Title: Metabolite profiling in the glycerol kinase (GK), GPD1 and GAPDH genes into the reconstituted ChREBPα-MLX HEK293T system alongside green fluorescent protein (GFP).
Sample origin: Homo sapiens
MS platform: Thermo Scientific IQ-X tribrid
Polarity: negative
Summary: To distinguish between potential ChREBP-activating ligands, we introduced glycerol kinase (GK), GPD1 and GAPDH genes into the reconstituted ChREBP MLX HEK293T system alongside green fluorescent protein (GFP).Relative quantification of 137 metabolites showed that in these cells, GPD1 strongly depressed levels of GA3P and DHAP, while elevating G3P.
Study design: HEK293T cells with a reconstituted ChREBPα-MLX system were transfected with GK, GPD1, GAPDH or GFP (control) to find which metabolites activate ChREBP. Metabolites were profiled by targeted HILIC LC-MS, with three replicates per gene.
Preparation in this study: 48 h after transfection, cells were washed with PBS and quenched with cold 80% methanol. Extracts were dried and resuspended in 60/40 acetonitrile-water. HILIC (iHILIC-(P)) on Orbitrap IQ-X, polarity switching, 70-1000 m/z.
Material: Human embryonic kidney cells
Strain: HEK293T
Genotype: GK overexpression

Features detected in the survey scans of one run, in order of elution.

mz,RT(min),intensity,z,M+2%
395.136,6.70,1.6e4,-,-
100.986,6.70,1.4e4,-,-
235.021,6.72,1.7e5,-,-
320.092,6.72,1.4e5,-,-
498.163,6.72,7.6e4,-,-
279.048,6.72,1.7e4,-,-
251.070,6.72,1.6e4,-,-
175.025,6.72,1.6e4,-,-
279.011,6.72,1.5e4,-,-
321.049,6.75,1.2e5,-,-
230.013,6.75,8.7e4,-,-
116.959,6.75,6.1e4,-,-
253.093,6.75,5.8e4,-,-
369.098,6.75,5.0e4,-,-
202.083,6.75,4.3e4,-,-
201.040,6.75,4.0e4,-,-
140.996,6.75,3.7e4,-,-
281.027,6.75,3.7e4,-,-
289.069,6.75,3.0e4,-,-
156.066,6.75,2.7e4,-,-
270.812,6.75,2.5e4,-,-
360.087,6.75,2.3e4,-,-
417.108,6.75,2.3e4,-,-
358.125,6.75,2.0e4,-,-
289.104,6.75,1.7e4,-,-
429.142,6.75,1.6e4,-,-
199.025,6.75,1.5e4,-,-
234.044,6.77,1.8e5,1,-
175.061,6.77,1.6e5,1,-
200.056,6.77,1.3e5,-,-
161.057,6.77,1.1e5,-,-
174.023,6.77,6.5e4,-,-
208.934,6.77,5.5e4,-,-
140.035,6.77,5.1e4,-,-
248.023,6.77,3.6e4,-,-
172.958,6.77,3.1e4,-,-
191.056,6.77,2.7e4,-,-
472.130,6.77,2.6e4,-,-
259.093,6.77,2.5e4,-,-
210.931,6.77,2.3e4,-,-
199.072,6.77,2.3e4,-,-
194.906,6.77,2.3e4,-,-
176.039,6.77,1.9e4,-,-
291.066,6.77,1.5e4,-,-
173.093,6.80,1.5e5,-,-
267.065,6.80,1.2e5,1,-
318.042,6.80,3.8e4,-,-
327.087,6.80,3.4e4,-,-
217.083,6.80,2.5e4,-,-
231.098,6.82,2.2e5,1,-
162.023,6.82,7.1e4,-,-
166.054,6.82,5.4e4,-,-
281.081,6.82,5.3e4,1,-
223.025,6.82,4.1e4,-,-
194.046,6.82,3.6e4,-,-
565.138,6.82,2.7e4,-,-
193.035,6.82,2.4e4,-,-
238.075,6.82,2.3e4,-,-
330.061,6.82,2.0e4,-,-
320.039,6.82,1.5e4,-,-
573.124,6.82,1.4e4,-,-
161.045,6.85,1.8e5,-,-
203.056,6.85,1.2e5,1,-
399.095,6.85,1.2e5,-,-
275.088,6.85,9.2e4,1,-
486.109,6.85,8.9e4,-,-
129.019,6.85,8.2e4,-,-
115.040,6.85,7.3e4,-,-
265.148,6.85,7.2e4,1,-
275.054,6.85,5.8e4,-,-
264.054,6.85,5.2e4,-,-
206.049,6.85,4.6e4,-,-
443.121,6.85,4.1e4,1,-
229.083,6.85,3.5e4,-,-
369.121,6.85,3.5e4,1,-
319.934,6.85,3.3e4,-,-
187.072,6.85,2.8e4,-,-
117.056,6.85,2.5e4,-,-
170.997,6.85,2.5e4,-,-
299.025,6.85,2.4e4,-,-
292.104,6.85,2.4e4,-,-
275.944,6.85,2.2e4,-,-
377.002,6.85,2.0e4,-,-
214.072,6.85,2.0e4,-,-
277.051,6.85,1.9e4,-,-
115.051,6.85,1.7e4,-,-
382.104,6.87,2.0e5,-,-
470.114,6.87,7.5e4,-,-
71.014,6.87,5.2e4,-,-
258.062,6.87,2.9e4,-,-
278.981,6.87,2.0e4,-,-
469.118,6.87,1.9e4,-,-
253.056,6.87,1.6e4,-,-
407.080,6.90,1.4e5,-,-
245.078,6.90,4.7e4,1,-
572.080,6.90,4.3e4,-,-
364.092,6.90,3.3e4,-,-
426.130,6.90,1.5e4,-,-
263.070,6.90,1.4e4,-,-
304.071,6.92,5.0e4,1,-
164.000,6.92,1.6e4,-,-
196.028,6.92,1.5e4,-,-
351.100,6.92,1.3e4,-,-
125.007,6.95,2.0e5,-,-
307.060,6.95,8.7e4,-,-
106.981,6.95,5.1e4,-,-
81.953,6.95,3.9e4,-,-
521.033,6.95,2.2e4,-,-
753.075,6.95,2.2e4,-,-
124.373,6.95,1.8e4,-,-
503.044,6.95,1.7e4,-,-
418.096,6.95,1.7e4,-,-
374.037,6.95,1.7e4,-,-
662.021,6.95,1.6e4,-,-
366.026,6.95,1.6e4,-,-
123.643,6.95,1.5e4,-,-
628.060,6.95,1.4e4,-,-
118.053,6.97,2.1e5,-,-
118.055,6.97,1.6e5,-,-
72.009,6.97,1.6e5,-,-
286.978,6.97,1.1e5,1,14
271.004,6.97,9.0e4,1,8
378.097,6.97,8.7e4,-,-
118.047,6.97,6.1e4,-,-
241.012,6.97,5.6e4,-,-
503.112,6.97,4.8e4,1,-
537.007,6.97,4.2e4,1,20
335.095,6.97,1.8e4,-,-
787.036,6.97,1.7e4,-,-
306.100,7.00,2.1e5,1,-
245.095,7.00,7.0e4,-,-
305.104,7.00,4.7e4,-,-
324.087,7.00,3.0e4,-,-
250.039,7.00,2.3e4,-,-
366.121,7.00,1.3e4,-,-
322.095,7.02,1.8e5,1,-
119.048,7.02,4.6e4,-,-
321.099,7.02,4.3e4,-,-
299.025,7.02,2.6e4,-,-
221.067,7.02,1.6e4,-,-
382.104,7.05,2.0e5,-,-
267.065,7.05,8.3e4,1,-
399.095,7.05,6.9e4,-,-
159.030,7.05,5.5e4,-,-
508.128,7.05,3.8e4,-,-
431.091,7.05,3.2e4,-,-
247.093,7.05,2.5e4,-,-
188.056,7.05,2.5e4,-,-
99.009,7.05,2.5e4,-,-
281.021,7.05,1.9e4,-,-
265.048,7.05,1.7e4,-,-
413.111,7.07,6.6e4,-,-
427.126,7.07,5.3e4,-,-
250.093,7.07,5.0e4,-,-
297.076,7.07,3.5e4,-,-
234.044,7.07,3.0e4,-,-
194.049,7.07,3.0e4,-,-
202.036,7.07,2.9e4,-,-
189.077,7.07,2.4e4,-,-
328.125,7.07,2.2e4,-,-
334.082,7.07,1.7e4,-,-
186.088,7.07,1.6e4,-,-
279.066,7.07,1.4e4,-,-
303.066,7.07,1.4e4,-,-
245.043,7.10,1.9e5,1,33
397.116,7.10,1.7e5,1,-
202.018,7.10,1.4e5,-,-
263.016,7.10,1.1e5,1,8
188.068,7.10,5.5e4,-,-
145.014,7.10,4.7e4,-,-
396.119,7.10,4.7e4,-,-
186.041,7.10,4.1e4,-,-
219.027,7.10,3.9e4,-,-
86.025,7.10,3.8e4,-,-
232.083,7.10,3.4e4,-,-
316.115,7.10,3.2e4,-,-
160.061,7.10,3.0e4,-,-
218.067,7.10,2.8e4,-,-
280.104,7.10,2.7e4,-,-
209.067,7.10,2.7e4,-,-
300.119,7.10,1.8e4,-,-
193.035,7.10,1.8e4,-,-
185.039,7.10,1.8e4,-,-
168.030,7.10,1.5e4,-,-
220.028,7.12,1.7e5,1,6
200.056,7.12,1.7e5,1,-
197.056,7.12,1.4e5,1,5
243.027,7.12,6.4e4,-,-
120.012,7.12,6.0e4,-,-
204.033,7.12,4.9e4,1,-
166.054,7.12,4.5e4,-,-
287.038,7.12,3.4e4,-,-
153.067,7.12,2.8e4,-,-
215.020,7.12,1.8e4,-,-
344.146,7.12,1.7e4,-,-
547.169,7.15,7.2e4,1,-
283.030,7.15,3.6e4,-,-
194.906,7.15,3.1e4,-,-
376.136,7.15,2.9e4,-,-
361.007,7.15,2.7e4,-,-
546.172,7.15,2.1e4,-,-
436.113,7.15,1.7e4,-,-
399.131,7.15,1.7e4,-,-
445.083,7.15,1.4e4,-,-
366.109,7.17,2.1e5,-,-
237.055,7.17,1.2e5,1,-
267.072,7.17,1.0e5,1,-
347.075,7.17,4.6e4,-,-
311.100,7.17,2.9e4,-,-
293.010,7.17,1.8e4,-,-
330.131,7.17,1.7e4,-,-
228.064,7.17,1.6e4,-,-
217.072,7.17,1.5e4,-,-
349.072,7.17,1.5e4,-,-
209.012,7.17,1.5e4,-,-
143.035,7.20,1.6e5,1,-
432.129,7.20,1.2e5,1,-
265.148,7.20,1.1e5,-,-
495.164,7.20,1.1e5,1,-
217.083,7.20,8.5e4,-,-
85.029,7.20,8.3e4,-,-
119.035,7.20,6.1e4,-,-
180.088,7.20,5.5e4,-,-
278.981,7.20,5.3e4,1,-
305.064,7.20,4.8e4,-,-
403.555,7.20,4.0e4,-,-
269.088,7.20,3.9e4,-,-
293.099,7.20,3.8e4,-,-
578.187,7.20,3.8e4,-,-
181.014,7.20,3.0e4,-,-
494.167,7.20,2.9e4,-,-
615.237,7.20,2.7e4,-,-
458.114,7.20,2.6e4,-,-
808.119,7.20,2.6e4,1,-
222.062,7.20,2.4e4,-,-
161.009,7.20,2.2e4,-,-
324.123,7.20,2.1e4,-,-
555.155,7.20,2.0e4,-,-
125.024,7.20,2.0e4,-,-
293.027,7.20,1.9e4,-,-
263.125,7.20,1.9e4,-,-
263.071,7.20,1.7e4,-,-
189.088,7.20,1.5e4,-,-
243.098,7.20,1.4e4,-,-
277.033,7.20,1.3e4,-,-
348.106,7.22,1.1e5,-,-
202.072,7.22,1.1e5,-,-
259.057,7.22,8.4e4,-,-
310.114,7.22,6.2e4,-,-
424.127,7.22,6.1e4,-,-
95.014,7.22,4.0e4,-,-
379.105,7.22,2.8e4,-,-
320.092,7.22,2.5e4,-,-
416.141,7.22,2.3e4,-,-
246.020,7.22,2.1e4,-,-
286.104,7.22,1.6e4,-,-
594.182,7.25,1.1e5,1,-
275.088,7.25,6.6e4,-,-
192.088,7.25,5.0e4,-,-
474.109,7.25,3.2e4,-,-
473.162,7.25,1.7e4,-,-
361.092,7.25,1.5e4,-,-
324.087,7.27,7.5e4,-,-
145.051,7.27,6.6e4,-,-
203.104,7.27,1.8e4,-,-
331.151,7.27,1.7e4,-,-
117.019,7.30,2.0e5,-,-
151.013,7.30,1.0e5,-,-
256.076,7.30,6.5e4,-,-
611.083,7.30,4.8e4,-,-
248.023,7.30,4.4e4,-,-
71.516,7.30,4.0e4,-,-
192.018,7.30,3.5e4,-,-
170.997,7.30,3.1e4,-,-
595.109,7.30,3.1e4,-,-
208.935,7.30,2.5e4,-,-
174.049,7.30,2.3e4,-,-
593.144,7.30,2.3e4,-,-
344.110,7.30,1.7e4,-,-
324.016,7.30,1.6e4,-,-
138.056,7.30,1.5e4,-,-
302.055,7.30,1.4e4,-,-
266.088,7.32,1.9e5,1,-
250.093,7.32,1.6e5,-,-
249.055,7.32,1.6e5,1,-
73.029,7.32,1.3e5,-,-
191.020,7.32,1.0e5,-,-
237.124,7.32,1.0e5,-,-
95.980,7.32,1.0e5,-,-
165.019,7.32,9.6e4,-,-
175.061,7.32,8.8e4,-,-
126.905,7.32,8.8e4,-,-
121.029,7.32,8.5e4,-,-
116.960,7.32,8.2e4,-,-
275.054,7.32,8.1e4,-,-
137.036,7.32,7.5e4,-,-
80.965,7.32,7.3e4,-,-
75.009,7.32,6.0e4,-,-
93.046,7.32,5.9e4,-,-
96.977,7.32,5.8e4,-,-
303.033,7.32,5.8e4,-,-
249.109,7.32,5.1e4,-,-
71.515,7.32,5.1e4,-,-
100.986,7.32,4.8e4,-,-
176.044,7.32,4.8e4,-,-
248.973,7.32,4.7e4,-,-
308.042,7.32,4.6e4,-,-
116.929,7.32,4.5e4,-,-
110.072,7.32,4.4e4,-,-
189.040,7.32,4.4e4,-,-
172.958,7.32,4.2e4,-,-
247.039,7.32,4.0e4,-,-
136.051,7.32,3.8e4,-,-
126.056,7.32,3.6e4,-,-
136.892,7.32,3.4e4,-,-
116.900,7.32,3.0e4,-,-
169.098,7.32,2.9e4,-,-
305.099,7.32,2.9e4,-,-
84.009,7.32,2.8e4,-,-
123.902,7.32,2.8e4,-,-
149.045,7.32,2.7e4,-,-
390.034,7.32,2.6e4,-,-
205.072,7.32,2.6e4,-,-
219.051,7.32,2.5e4,-,-
201.040,7.32,2.4e4,-,-
239.140,7.32,2.4e4,-,-
327.181,7.32,2.3e4,-,-
131.091,7.32,2.2e4,-,-
253.987,7.32,2.1e4,-,-
183.041,7.32,2.0e4,-,-
238.109,7.32,1.9e4,-,-
686.099,7.32,1.9e4,-,-
96.045,7.32,1.9e4,-,-
169.062,7.32,1.7e4,-,-
96.985,7.32,1.7e4,-,-
196.073,7.32,1.7e4,-,-
170.082,7.32,1.6e4,-,-
125.900,7.32,1.5e4,-,-
218.013,7.32,1.4e4,-,-
118.897,7.32,1.4e4,-,-
113.061,7.32,1.4e4,-,-
160.949,7.32,1.4e4,-,-
357.141,7.32,1.4e4,-,-
162.023,7.35,1.6e5,-,-
134.895,7.35,1.5e5,-,-
200.056,7.35,1.4e5,-,-
152.044,7.35,9.2e4,-,-
155.059,7.35,6.2e4,-,-
245.078,7.35,5.7e4,-,-
260.023,7.35,4.9e4,-,-
265.019,7.35,4.3e4,-,-
217.048,7.35,4.2e4,-,-
291.083,7.35,3.7e4,-,-
245.125,7.35,3.1e4,-,-
310.125,7.35,2.8e4,-,-
343.091,7.35,2.7e4,-,-
272.150,7.35,2.6e4,-,-
171.066,7.35,2.2e4,-,-
73.792,7.35,2.2e4,-,-
702.073,7.35,2.2e4,-,-
103.999,7.35,2.2e4,-,-
307.034,7.35,2.1e4,-,-
391.147,7.35,2.1e4,-,-
190.072,7.35,2.0e4,-,-
365.051,7.35,1.9e4,-,-
108.057,7.35,1.8e4,-,-
88.259,7.35,1.8e4,-,-
87.822,7.35,1.5e4,-,-
331.555,7.37,1.4e5,2,-
168.018,7.37,7.3e4,-,-
185.057,7.37,6.6e4,-,-
543.163,7.37,4.3e4,-,-
174.077,7.37,4.0e4,-,-
73.791,7.37,3.4e4,-,-
117.056,7.37,2.9e4,-,-
203.067,7.37,2.5e4,-,-
241.012,7.37,2.3e4,-,-
299.087,7.39,1.5e5,-,-
283.114,7.39,1.5e5,-,-
392.201,7.39,1.1e5,-,-
926.256,7.39,9.8e4,-,-
166.039,7.39,9.7e4,-,-
87.045,7.39,6.2e4,-,-
297.108,7.39,3.6e4,-,-
89.021,7.39,3.4e4,-,-
442.168,7.39,1.6e4,-,-
341.150,7.39,1.6e4,-,-
649.303,7.42,2.1e5,1,-
261.132,7.42,1.4e5,-,-
376.101,7.42,1.3e5,1,-
131.059,7.42,7.5e4,-,-
518.234,7.42,6.3e4,-,-
411.165,7.42,6.1e4,1,-
97.028,7.42,5.2e4,-,-
261.064,7.42,4.2e4,-,-
554.211,7.42,3.8e4,-,-
381.110,7.42,3.6e4,-,-
158.057,7.42,3.0e4,-,-
168.036,7.42,2.9e4,-,-
921.219,7.42,2.6e4,-,-
